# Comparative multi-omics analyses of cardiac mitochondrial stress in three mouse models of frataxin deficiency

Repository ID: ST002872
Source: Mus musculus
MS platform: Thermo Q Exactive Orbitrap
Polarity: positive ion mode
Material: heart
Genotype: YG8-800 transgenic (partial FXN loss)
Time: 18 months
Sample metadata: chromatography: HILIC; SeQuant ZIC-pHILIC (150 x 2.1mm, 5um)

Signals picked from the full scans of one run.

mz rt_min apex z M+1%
158.096 0.50 3.2e5 - -
153.066 0.84 2.9e4 - -
130.123 0.88 7.8e4 - -
101.107 0.93 2.6e4 - -
153.066 0.99 2.7e4 - -
125.071 1.33 3.9e5 - -
153.066 1.33 2.4e4 - -
153.066 1.49 2.6e4 - -
115.123 1.53 5.4e4 - -
83.063 1.62 2.3e4 - -
80.948 1.67 5.7e4 - -
684.202 1.80 9.1e4 1 63
554.175 1.80 4.2e4 1 35
628.194 1.80 3.2e4 1 62
536.165 1.83 1.1e5 1 48
610.183 1.83 9.9e4 1 50
758.221 1.83 8.1e4 1 69
449.348 1.85 1.6e5 1 26
414.214 1.85 5.8e4 - -
144.927 1.85 2.8e4 - -
906.258 1.85 2.7e4 1 84
398.241 1.87 1.8e5 1 22
768.537 1.87 1.2e5 1 51
421.316 1.87 1.2e5 1 27
409.281 1.87 4.2e4 1 23
832.239 1.87 4.1e4 1 83
505.410 1.87 2.4e4 - -
392.254 1.89 6.1e4 - -
415.210 1.89 5.3e4 1 38
83.063 1.89 2.8e4 - -
357.146 1.89 2.5e4 - -
432.237 1.91 8.1e4 1 34
473.264 1.91 3.3e4 - -
442.337 1.94 2.1e5 1 25
243.182 1.94 3.7e4 - -
445.232 1.94 3.2e4 - -
153.066 1.94 2.9e4 - -
404.219 1.94 2.7e4 - -
366.284 1.94 2.3e4 - -
308.243 1.96 1.9e5 1 15
291.216 1.96 1.5e5 1 18
404.206 1.96 9.0e4 1 25
107.967 1.96 7.6e4 - -
387.192 1.96 6.5e4 - -
310.222 1.96 2.5e4 - -
292.035 1.96 2.4e4 - -
205.143 1.98 4.0e5 - -
222.169 1.98 2.1e5 - -
310.235 1.98 6.0e4 - -
148.993 1.98 4.7e4 - -
87.044 1.98 4.4e4 - -
251.164 1.98 2.4e4 - -
319.054 1.98 2.2e4 - -
306.263 2.00 1.7e5 1 16
195.138 2.00 8.1e4 - -
387.179 2.00 7.6e4 1 20
230.174 2.00 6.5e4 - -
324.238 2.00 4.5e4 - -
485.358 2.00 3.5e4 - -
199.133 2.00 2.8e4 - -
145.122 2.00 2.5e4 - -
267.159 2.00 2.3e4 - -
233.174 2.02 2.7e5 - -
367.268 2.02 2.2e5 1 22
474.233 2.02 1.5e5 1 39
277.100 2.02 1.3e5 - -
371.181 2.02 8.6e4 - -
266.160 2.02 6.5e4 - -
458.331 2.02 6.0e4 - -
231.134 2.02 6.0e4 - -
213.148 2.02 5.4e4 - -
466.174 2.02 4.0e4 - -
331.208 2.04 2.1e5 - -
228.196 2.04 1.3e5 - -
389.250 2.04 1.0e5 - -
294.127 2.04 8.5e4 - -
206.077 2.04 6.2e4 - -
235.154 2.04 4.7e4 - -
400.290 2.06 2.3e5 1 15
383.263 2.06 2.2e5 - -
128.061 2.06 2.0e5 - -
417.230 2.06 1.0e5 - -
372.222 2.06 8.6e4 - -
299.983 2.08 2.3e5 - -
238.144 2.08 1.7e5 - -
223.089 2.08 1.6e5 - -
692.405 2.08 1.6e5 - -
173.081 2.08 9.8e4 - -
168.081 2.08 6.3e4 - -
151.030 2.10 3.0e5 - -
115.053 2.10 2.9e5 - -
405.245 2.10 1.7e5 - -
237.091 2.10 1.7e5 - -
153.070 2.10 1.4e5 - -
514.192 2.10 1.1e5 - -
143.085 2.10 5.6e4 - -
127.053 2.10 3.5e4 - -
268.211 2.12 2.8e5 - -
234.133 2.12 2.5e5 - -
491.186 2.12 2.4e5 - -
116.061 2.12 2.1e5 - -
648.379 2.12 2.0e5 - -
493.182 2.12 1.7e5 - -
209.049 2.12 7.4e4 - -
101.038 2.12 5.0e4 - -
239.113 2.14 3.0e5 - -
608.384 2.14 2.2e5 - -
154.023 2.14 1.4e5 - -
177.046 2.14 1.3e5 - -
84.057 2.14 5.7e4 - -
149.015 2.14 3.2e4 - -
165.046 2.16 3.6e5 - -
604.353 2.16 3.3e5 1 34
115.053 2.16 2.7e5 - -
115.049 2.16 4.4e4 - -
564.358 2.19 4.1e5 1 46
342.248 2.19 2.8e5 - -
232.190 2.19 2.8e5 - -
141.010 2.19 1.9e5 - -
144.093 2.19 6.6e4 - -
649.383 2.19 6.3e4 - -
165.028 2.21 2.6e5 - -
248.082 2.21 2.0e5 - -
154.077 2.21 1.5e5 - -
164.034 2.21 1.1e5 - -
216.196 2.21 9.4e4 - -
560.327 2.23 3.8e5 - -
516.301 2.23 3.7e5 - -
169.042 2.23 1.6e5 - -
236.084 2.23 1.3e5 - -
277.068 2.23 1.2e5 - -
153.028 2.23 9.8e4 - -
180.102 2.25 1.3e5 - -
199.180 2.25 1.1e5 - -
196.993 2.25 8.9e4 - -
129.069 2.25 8.3e4 - -
138.994 2.25 7.7e4 - -
209.138 2.25 6.5e4 - -
206.073 2.27 3.7e5 1 14
225.081 2.27 2.1e5 - -
120.081 2.27 3.0e4 - -
472.275 2.29 3.0e5 1 23
210.170 2.29 2.7e5 - -
215.125 2.29 2.5e5 - -
371.227 2.29 1.8e5 - -
182.154 2.29 1.4e5 - -
164.074 2.29 1.2e5 - -
257.094 2.29 1.0e5 - -
117.091 2.29 6.8e4 - -
437.235 2.29 5.9e4 - -
209.064 2.29 5.2e4 - -
304.175 2.29 5.2e4 - -
521.256 2.29 2.6e4 - -
393.209 2.31 9.9e4 - -
156.138 2.31 8.0e4 - -
530.960 2.31 5.6e4 - -
203.139 2.31 5.2e4 - -
476.223 2.31 4.2e4 - -
488.223 2.31 3.9e4 - -
223.154 2.31 3.5e4 - -
361.952 2.31 3.3e4 - -
127.050 2.31 3.1e4 - -
83.056 2.31 3.0e4 - -
318.001 2.33 3.1e5 - -
237.105 2.33 1.8e5 - -
428.248 2.33 1.4e5 1 16
276.975 2.33 1.3e5 - -
218.175 2.33 7.9e4 - -
165.031 2.33 7.3e4 - -
212.164 2.33 6.6e4 - -
359.028 2.33 4.7e4 - -
334.933 2.33 4.2e4 - -
292.949 2.33 4.1e4 - -
272.020 2.33 3.8e4 - -
167.154 2.33 2.8e4 - -
488.063 2.33 2.6e4 - -
168.102 2.33 2.4e4 - -
135.101 2.33 2.4e4 - -
267.115 2.35 1.1e5 - -
370.295 2.35 8.5e4 - -
190.144 2.35 6.6e4 - -
204.138 2.35 6.2e4 - -
182.058 2.35 6.0e4 - -
155.081 2.35 5.5e4 - -
158.117 2.35 3.2e4 - -
195.149 2.35 2.3e4 - -
289.162 2.37 1.8e5 - -
267.180 2.37 1.7e5 1 15
284.206 2.37 1.0e5 - -
349.183 2.37 9.5e4 - -
172.133 2.37 8.5e4 - -
558.348 2.37 5.7e4 - -
219.113 2.37 5.6e4 - -
420.258 2.37 5.1e4 - -
129.066 2.37 4.5e4 - -
365.157 2.37 4.2e4 - -
433.204 2.37 3.1e4 - -
180.138 2.37 2.5e4 - -
253.164 2.37 2.5e4 - -
685.203 2.37 2.3e4 - -
